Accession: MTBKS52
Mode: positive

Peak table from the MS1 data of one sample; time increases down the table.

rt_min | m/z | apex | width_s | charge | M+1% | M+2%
3.47 | 787.211 | 2.8e1 | 3 | - | - | -
3.47 | 197.068 | 8.6e0 | 4 | - | - | -
3.47 | 381.111 | 8.1e0 | 4 | - | - | -
3.48 | 693.066 | 5.2e1 | 4 | - | - | -
3.48 | 100.507 | 1.0e1 | 8 | - | - | -
3.50 | 128.950 | 4.8e1 | 39 | - | - | -
3.52 | 611.158 | 4.7e1 | 6 | - | - | -
3.53 | 110.013 | 1.2e1 | 10 | - | - | -
3.55 | 436.167 | 5.0e1 | 2 | - | - | -
3.57 | 279.133 | 2.0e1 | 3 | - | - | -
3.57 | 117.088 | 1.8e1 | 2 | - | - | -
3.57 | 377.172 | 1.1e1 | 4 | - | - | -
3.59 | 111.017 | 2.5e1 | 15 | - | - | -
3.59 | 111.983 | 1.9e1 | 13 | - | - | -
3.59 | 114.969 | 1.3e1 | 4 | - | - | -
3.60 | 615.122 | 1.3e1 | 3 | - | - | -
3.61 | 634.047 | 3.3e1 | 3 | - | - | -
3.61 | 607.605 | 3.2e1 | 3 | - | - | -
3.61 | 695.087 | 3.0e1 | 5 | - | - | -
3.62 | 611.119 | 1.7e1 | 3 | - | - | -
3.63 | 436.173 | 6.3e1 | 7 | - | - | -
3.63 | 680.054 | 2.6e1 | 3 | - | - | -
3.64 | 439.194 | 1.9e1 | 5 | - | - | -
3.64 | 112.957 | 1.6e1 | 6 | - | - | -
3.64 | 130.153 | 1.4e1 | 3 | - | - | -
3.64 | 112.016 | 1.1e1 | 7 | - | - | -
3.65 | 481.096 | 1.1e1 | 5 | - | - | -
3.66 | 727.210 | 3.2e1 | 3 | - | - | -
3.66 | 349.260 | 1.4e1 | 3 | - | - | -
3.66 | 143.959 | 1.0e1 | 4 | - | - | -
3.67 | 186.955 | 3.1e1 | 7 | - | - | -
3.67 | 115.959 | 9.1e0 | 4 | - | - | -
3.68 | 130.965 | 5.7e1 | 24 | - | - | -
3.68 | 467.116 | 5.1e1 | 4 | - | - | -
3.69 | 111.016 | 3.4e1 | 7 | - | - | -
3.70 | 158.000 | 1.3e1 | 4 | - | - | -
3.70 | 159.955 | 9.1e0 | 5 | - | - | -
3.71 | 112.013 | 1.6e1 | 3 | - | - | -
3.71 | 115.962 | 1.4e1 | 3 | - | - | -
3.71 | 171.984 | 1.1e1 | 5 | - | - | -
